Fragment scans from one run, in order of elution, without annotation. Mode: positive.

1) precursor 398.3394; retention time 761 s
strong (>30%): 184.072 264.266
medium (5-30%): 125.005 131.980 147.115 159.011 172.112 185.075 211.081 238.033 245.126 265.271 299.175 327.964 335.269 337.811 357.986 359.304 366.365 368.006 376.992 377.274 378.004 379.341 383.329 387.016 391.333 392.841

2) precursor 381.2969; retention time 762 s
strong (>30%): 381.297
medium (5-30%): 128.058 130.064 189.005 214.048 255.168 278.108 357.211
weak (<5%): 105.069 116.019 143.002 144.992 146.097 170.990 186.980 188.014 197.010 203.015 205.085 209.050 236.905 243.070 255.094 277.038 303.003 306.345 335.160 357.197

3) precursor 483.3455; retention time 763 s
strong (>30%): 201.054
medium (5-30%): 171.044 173.060 199.038 202.058 203.064 213.087 213.129 465.347 467.348 483.345
weak (<5%): 105.032 151.006 171.081 172.953 184.074 211.078 214.089 221.230 224.081 227.105 251.105 255.101 368.278 397.983 424.330 437.344 481.413

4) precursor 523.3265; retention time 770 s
strong (>30%): 505.322 523.324
medium (5-30%): 97.100 142.969 155.026 159.062 167.090 167.157 182.047 189.166 256.901 261.124 265.249 283.263 298.343 381.334 382.003 383.337 431.244 463.307 469.028 490.364 503.307 506.321 507.409 520.382 520.545 521.320

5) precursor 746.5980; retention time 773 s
strong (>30%): 184.073 603.527
medium (5-30%): 60.061 124.997 208.096 210.019 225.102 274.984 308.292 361.311 362.339 435.309 435.805 437.308 577.524 604.533 605.538 605.587 605.685 606.546 606.581 608.545 649.541 681.004 708.680 709.374 744.584 746.597

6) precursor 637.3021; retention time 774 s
strong (>30%): 393.086 637.303
medium (5-30%): 147.118 161.131 163.014 177.089 177.166 184.072 200.823 221.224 229.969 237.135 264.269 265.106 265.265 278.275 279.223 283.256 311.286 325.094 337.023 338.025 355.249 384.657 436.311 483.351 618.603 635.417

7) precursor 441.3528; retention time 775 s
strong (>30%): 441.355
medium (5-30%): 107.057 147.127 161.134 166.164 167.108 175.111 184.070 184.091 208.952 212.165 243.042 284.026 284.305 286.928 295.152 296.054 296.153 303.159 314.276 322.173 326.296 329.114 329.991 353.842 374.372 423.400 425.386

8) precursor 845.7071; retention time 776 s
strong (>30%): 184.073
medium (5-30%): 125.005 130.125 134.057 134.956 166.064 170.037 177.161 185.076 186.080 197.063 216.054 251.955 268.063 272.990 347.284 375.280 381.234 437.791 445.356 463.311 498.187 613.597 634.577 666.665 810.531 843.713 845.703

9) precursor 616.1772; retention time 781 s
strong (>30%): 557.164 616.174
medium (5-30%): 125.060 136.078 137.046 153.106 157.095 184.128 185.074 187.072 208.969 223.065 254.070 265.064 272.931 320.249 451.814 461.362 464.133 477.989 545.477 558.023 558.176 571.453 614.189 614.414 614.552 614.621

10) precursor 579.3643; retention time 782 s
strong (>30%): 579.365
medium (5-30%): 119.082 122.105 136.076 139.114 147.118 178.994 187.069 188.156 199.049 209.107 217.037 225.096 239.098 249.217 270.244 282.273 311.094 317.073 333.243 337.113 350.905 401.337 435.307 540.350 564.489 577.349 577.506

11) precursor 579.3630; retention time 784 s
strong (>30%): 579.363
medium (5-30%): 95.093 123.117 136.064 137.133 151.145 165.171 175.011 188.136 200.018 275.284 281.276 295.063 336.320 350.157 430.311 433.273 435.305 438.947 454.975 455.217 488.284 489.330 524.812 539.315 558.655 576.367 576.429

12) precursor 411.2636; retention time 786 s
strong (>30%): 184.073 264.266
medium (5-30%): 98.988 124.119 126.004 132.098 135.113 154.082 175.137 185.075 186.081 224.173 227.147 230.225 255.129 265.271 266.279 275.270 322.754 355.200 379.361 391.274 398.852 404.345 408.384 408.742 409.333 411.270

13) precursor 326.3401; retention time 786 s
strong (>30%): 256.262 326.340
medium (5-30%): 243.878 257.262
weak (<5%): 98.986 103.092 109.105 116.105 120.042 139.987 146.983 172.168 188.079 207.117 230.850 230.880 234.896 235.901 240.887 244.063 259.882 261.896 263.013 263.895 265.242 270.094 274.308 284.286

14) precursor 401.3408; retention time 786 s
strong (>30%): 184.072 264.266 401.341
medium (5-30%): 98.984 116.970 117.959 177.166 200.150 207.231 247.935 264.320 265.273 305.979 321.751 342.779 350.016 358.983 367.990 368.995 369.029 373.977 374.010 378.000 379.989 381.342 383.290 383.321 384.333

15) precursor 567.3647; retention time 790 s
strong (>30%): 225.090 239.108 264.265 282.276 310.310 449.336 550.480 567.362
medium (5-30%): 109.102 144.078 169.105 202.016 223.114 234.110 246.054 252.271 283.975 300.287 311.289 328.317 353.153 450.345 499.343 515.359 547.555 565.255 565.413 565.562

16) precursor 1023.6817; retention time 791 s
strong (>30%): 523.335 524.338
medium (5-30%): 141.088 302.999 312.104 355.072 371.097 439.451 441.274 441.850 468.325 513.313 521.310 521.433 523.682 525.340 526.347 526.411 556.539 616.188 837.690 976.559
weak (<5%): 264.248 483.345 490.394 526.762 552.929 947.648

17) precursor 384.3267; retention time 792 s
strong (>30%): 384.326
medium (5-30%): 107.048 132.046 160.058 184.072 204.942 207.208 213.165 287.116 308.250 327.312 341.220 343.832 354.373 377.223
weak (<5%): 116.950 148.117 177.073 231.064 245.222 251.232 288.104 290.945 317.154 329.063 343.294 378.258 382.326

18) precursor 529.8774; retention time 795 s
strong (>30%): 133.085 227.125 283.264 284.264
medium (5-30%): 83.893 127.144 147.117 149.016 152.141 172.984 183.212 199.063 202.067 215.050 232.020 241.081 253.141 261.136 319.125 339.090 365.349 398.788 435.771 473.351 513.840 515.315 518.886 522.864

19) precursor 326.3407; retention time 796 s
strong (>30%): 326.339
medium (5-30%): 93.086 128.101 142.119 151.025 184.976 185.068 192.872 202.873 209.032 210.884 212.881 213.051 228.902 229.962 231.856 239.768 243.884 251.053 263.932 274.180 279.265 284.296 284.906 286.921 293.204 308.212 324.318

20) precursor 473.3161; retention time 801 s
strong (>30%): 249.067 305.129 361.186 417.251 418.256 473.312
medium (5-30%): 121.011 123.080 123.902 135.080 142.017 150.049 154.094 155.993 166.936 172.026 177.042 188.025 194.147 229.098 231.926 257.969 306.130 361.227 362.197 417.339 433.360 471.336

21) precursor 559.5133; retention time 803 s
strong (>30%): 559.515
medium (5-30%): 67.050 114.142 133.071 191.125 201.045 208.079 211.074 228.097 231.124 296.149 333.209 336.336 387.379 411.318 445.086 465.313 477.377 496.311 526.443 528.338 530.290 541.222 541.412 556.592 557.376 557.591 557.665

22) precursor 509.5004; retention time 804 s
strong (>30%): 254.246 282.279 509.501
medium (5-30%): 102.093 112.084 131.102 174.146 175.066 226.216 255.250 256.258 263.170 265.185 265.983 271.273 283.272 299.304 309.319 310.318 311.304 312.802 334.803 342.694 349.658 360.178 381.329 466.345 489.807

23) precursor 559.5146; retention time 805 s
strong (>30%): 559.513
medium (5-30%): 114.090 125.135 161.060 163.125 184.071 185.839 187.077 199.041 208.096 213.092 219.056 220.107 221.188 222.150 241.090 272.979 279.275 301.004 314.966 423.186 440.364 463.340 556.508 556.575 557.429 557.496 557.566

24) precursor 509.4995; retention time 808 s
strong (>30%): 254.247 282.277 283.259 489.802 509.500
medium (5-30%): 97.094 158.152 174.149 183.210 226.218 237.091 253.271 255.245 256.264 265.197 271.268 280.815 281.300 283.319 310.311 318.188 336.800 447.394 451.801 453.784 469.377 470.392 491.481

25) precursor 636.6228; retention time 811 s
strong (>30%): 264.268 618.612
medium (5-30%): 109.099 250.249 252.266 265.272 278.282 282.277 354.369 368.383 600.602 619.616 620.624 633.453 634.465
weak (<5%): 97.104 145.068 171.036 201.053 237.217 253.271 258.205 265.317 266.282 327.211 378.242 514.700 588.151

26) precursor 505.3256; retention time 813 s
strong (>30%): 505.325
medium (5-30%): 107.087 127.148 133.962 141.165 166.104 171.075 183.208 228.962 234.923 243.237 253.116 265.194 266.195 273.022 281.295 283.148 310.270 338.969 354.248 431.279 437.323 466.056 466.370 469.427 488.441 491.438 502.431

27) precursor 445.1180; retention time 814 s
strong (>30%): 149.043 341.015 359.026 360.026 429.085 430.087
medium (5-30%): 133.086 147.064 151.041 167.054 195.120 207.031 208.033 223.063 225.039 281.048 295.872 299.059 324.988 326.986 342.020 343.003 361.025 390.709 431.085 432.086 443.328 445.118

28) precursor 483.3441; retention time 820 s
strong (>30%): 159.044 187.075 201.053 465.329 467.343 481.361
medium (5-30%): 129.069 143.053 143.085 162.134 171.043 171.080 173.057 185.089 197.063 199.077 202.055 211.072 211.106 213.053 215.071 216.071 405.311 423.316 442.330 447.332 449.340 483.349

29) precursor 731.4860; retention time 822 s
strong (>30%): 184.073 589.551 591.564 686.439 687.433 688.439 731.479
medium (5-30%): 113.058 157.134 178.170 189.001 260.972 310.302 449.347 495.269 551.315 607.394 608.255 647.410 648.416 663.445 664.446 685.179 687.576 691.409 691.966 692.417 704.329

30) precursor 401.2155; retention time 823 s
strong (>30%): 352.677 353.179 353.677 354.178 354.674 389.704
medium (5-30%): 116.969 123.117 191.142 192.155 262.051 271.111 278.077 291.072 298.109 312.941 344.673 358.990 360.766 361.187 367.996 368.998 373.195 373.744 378.001 378.192 378.997 382.698

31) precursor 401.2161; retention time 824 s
strong (>30%): 352.677 353.180 353.676 389.706
medium (5-30%): 115.979 147.117 184.073 191.141 248.069 260.129 262.048 278.082 297.118 324.652 345.662 351.162 354.175 354.679 358.986 360.187 360.697 361.692 368.003 373.195 380.712 381.688 390.207 390.702

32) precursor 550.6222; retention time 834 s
strong (>30%): 189.160 193.016 305.137 327.086 550.625
medium (5-30%): 76.064 147.115 175.126 184.946 188.944 211.028 284.337 298.827 299.347 306.135 311.304 333.273 334.098 339.284 380.349 411.975 418.289 439.197 468.291 468.786 493.412 495.284 510.969

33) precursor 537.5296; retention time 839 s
strong (>30%): 282.277 537.534
medium (5-30%): 117.088 140.991 167.056 177.012 194.066 208.945 256.256 265.202 272.073 281.291 283.285 299.303 301.061 308.103 317.125 318.791 336.805 354.818 363.182 373.191 429.252 471.794 483.297 485.307 489.799 507.803

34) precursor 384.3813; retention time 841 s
strong (>30%): 384.382
medium (5-30%): 91.054 96.086 122.978 123.113 135.112 139.113 140.955 142.121 150.939 151.003 151.154 157.011 180.977 185.186 195.178 209.086 235.069 295.130 323.850 331.337 339.364 356.820 366.368 367.374 368.364 371.219 382.246

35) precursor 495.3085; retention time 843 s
strong (>30%): 187.073 215.071 225.090 449.338 450.340
medium (5-30%): 135.121 163.036 163.156 179.885 181.059 199.075 201.055 211.110 224.084 226.093 239.104 269.009 283.797 295.167 297.037 301.031 315.050 317.046 423.321 447.321 448.362 465.335 479.354

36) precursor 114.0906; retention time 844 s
strong (>30%): 114.090
medium (5-30%): 47.721 56.245 91.504 92.431 93.506

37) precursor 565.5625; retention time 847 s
strong (>30%): 281.295 282.278 299.302 309.325 310.307 311.315 565.566
medium (5-30%): 107.087 114.089 144.093 149.142 195.209 211.071 264.269 265.147 270.277 283.282 297.166 298.136 300.285 301.295 311.364 325.190 327.339 425.413 527.547 528.854 563.468

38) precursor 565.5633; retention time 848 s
strong (>30%): 282.275 310.308 565.566
medium (5-30%): 119.010 131.081 195.136 223.075 227.101 238.099 257.107 264.267 268.313 281.295 283.279 284.290 296.245 300.287 309.340 311.312 313.275 327.324 431.003 449.334 467.478 506.253 548.544 549.354 563.277

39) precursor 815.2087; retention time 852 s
strong (>30%): 184.073 299.062 355.068 356.068 357.068
medium (5-30%): 125.000 138.100 149.050 221.084 225.042 239.092 283.049 295.099 299.102 300.056 301.053 304.218 345.974 355.112 355.125 359.022 415.030 416.028 429.085 503.107 504.100 577.126 813.677

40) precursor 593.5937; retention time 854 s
strong (>30%): 297.082 299.057 310.308 355.070 593.594
medium (5-30%): 115.968 129.158 183.080 221.094 224.119 239.078 244.019 264.269 265.268 281.054 282.056 282.279 309.324 310.071 339.290 356.066 419.994 445.321 554.174 576.570 577.474 577.575 591.566

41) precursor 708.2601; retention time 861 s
strong (>30%): 184.072 651.208 667.234 668.227 669.224 708.261
medium (5-30%): 242.082 264.268 304.988 315.065 333.028 333.064 335.159 383.079 385.086 417.104 533.217 600.806 607.383 611.187 613.172 651.279 652.218 653.218 663.460 670.236 686.253 706.531

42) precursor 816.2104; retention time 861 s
strong (>30%): 184.072 300.064 355.068 356.065 357.065
medium (5-30%): 147.065 149.043 150.045 207.032 221.083 225.045 239.093 240.098 266.998 281.047 285.009 299.061 299.105 341.017 358.066 359.026 415.032 429.087 503.108 505.103 577.128 813.673 813.722

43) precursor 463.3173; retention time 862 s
strong (>30%): 139.078 157.064 159.043 171.077 187.076 211.070 223.060 225.088 239.073 282.143 423.322 449.337 463.319
medium (5-30%): 98.986 133.027 158.901 169.100 185.114 227.036 238.090 240.073 253.128 275.109 299.055 300.063 423.808 446.081 447.319

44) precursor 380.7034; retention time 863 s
strong (>30%): 95.085 105.069 107.085 109.100 123.078 126.956 131.001 131.086 134.102 135.969 147.117 149.094 163.143 175.109 187.142 197.141 202.166 209.086 231.206 240.036 245.225 299.122 337.916 338.194 369.117 376.717 378.278 379.001

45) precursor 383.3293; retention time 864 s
strong (>30%): 383.331
medium (5-30%): 102.093 109.100 126.981 133.096 135.083 142.143 161.131 171.135 190.999 193.195 202.126 205.191 215.000 239.236 244.087 262.890 265.245 281.159 303.858 319.313 321.056 341.173 348.268 357.963 360.219 377.961 381.293

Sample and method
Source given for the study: mixed oral bacterial isolates
Mass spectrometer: maXis
Medium: SHI medium with sucrose
Material: biofilm extract
Data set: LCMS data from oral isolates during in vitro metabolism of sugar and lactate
